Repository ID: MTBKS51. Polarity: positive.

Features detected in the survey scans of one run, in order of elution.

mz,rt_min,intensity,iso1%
117.938,0.12,3.8e1,-
145.932,0.33,3.8e1,-
143.959,0.37,4.1e1,-
158.004,0.55,6.4e1,-
117.936,0.55,4.5e1,-
186.958,0.57,4.6e1,-
158.002,0.59,5.8e1,-
118.944,0.61,4.4e1,-
112.113,0.68,5.7e1,-
129.140,0.69,6.1e1,-
642.855,0.71,9.8e1,-
100.025,0.71,6.7e1,-
123.041,0.71,6.4e1,-
105.003,0.71,6.0e1,-
151.954,0.71,5.2e1,-
657.835,0.71,4.9e1,56
116.986,0.71,3.6e1,-
151.038,0.72,1.5e2,-
638.865,0.72,1.4e2,-
312.916,0.72,1.3e2,-
426.890,0.72,1.1e2,-
201.976,0.72,1.1e2,-
639.866,0.72,1.1e2,-
214.917,0.72,1.0e2,-
384.917,0.72,9.7e1,-
398.901,0.72,9.5e1,-
265.932,0.72,9.3e1,-
149.956,0.72,8.7e1,-
383.923,0.72,8.6e1,-
442.865,0.72,8.4e1,-
183.965,0.72,8.0e1,-
410.916,0.72,7.8e1,-
654.834,0.72,7.4e1,-
110.267,0.72,6.4e1,-
412.913,0.72,6.1e1,-
656.841,0.72,6.1e1,-
655.841,0.72,6.0e1,-
267.931,0.72,5.3e1,-
224.903,0.72,5.2e1,-
524.895,0.72,4.9e1,-
110.313,0.72,4.9e1,-
296.938,0.72,4.9e1,-
525.893,0.72,4.5e1,-
541.869,0.72,4.1e1,-
415.870,0.72,4.0e1,-
226.903,0.72,3.6e1,-
202.973,0.73,1.1e2,19
382.923,0.73,1.0e2,-
263.933,0.73,9.3e1,-
184.962,0.73,8.5e1,22
222.907,0.73,7.0e1,-
239.966,0.73,6.6e1,-
129.025,0.73,6.3e1,-
133.001,0.73,6.2e1,-
414.875,0.73,6.0e1,-
556.846,0.73,5.8e1,58
328.893,0.73,5.4e1,-
238.884,0.73,5.0e1,-
255.940,0.73,4.6e1,-
411.910,0.73,4.3e1,-
670.817,0.73,4.1e1,-
268.944,0.74,1.1e2,-
216.952,0.74,5.1e1,-
130.019,0.74,3.8e1,-
546.713,0.79,1.4e2,-
1048.439,0.79,1.5e2,61
291.851,0.79,1.4e2,-
294.844,0.79,1.3e2,-
700.615,0.79,1.2e2,-
1046.453,0.79,1.2e2,-
868.524,0.80,1.4e2,-
196.048,0.82,1.0e2,-
411.774,0.84,8.7e1,-
133.061,0.84,8.1e1,-
105.114,0.85,1.4e2,-
104.357,0.85,1.2e2,-
102.055,0.85,1.0e2,-
270.201,0.85,6.4e1,-
214.058,0.86,1.2e2,-
149.066,0.86,4.1e1,-
159.076,0.87,1.3e2,-
219.025,0.89,4.0e1,-
605.006,0.90,5.4e1,-
824.125,0.92,1.1e2,-
203.152,0.92,9.5e1,-
265.018,0.92,6.1e1,-
861.090,0.92,4.9e1,-
837.111,0.93,1.3e2,-
739.136,0.93,1.2e2,-
343.119,0.93,1.1e2,-
145.051,0.93,1.1e2,-
476.152,0.93,1.1e2,-
448.157,0.93,1.0e2,-
885.223,0.93,1.0e2,-
427.089,0.93,8.8e1,-
725.179,0.93,8.3e1,-
475.166,0.93,8.0e1,-
265.013,0.93,6.3e1,-
115.039,0.93,5.7e1,-
162.076,0.93,5.0e1,-
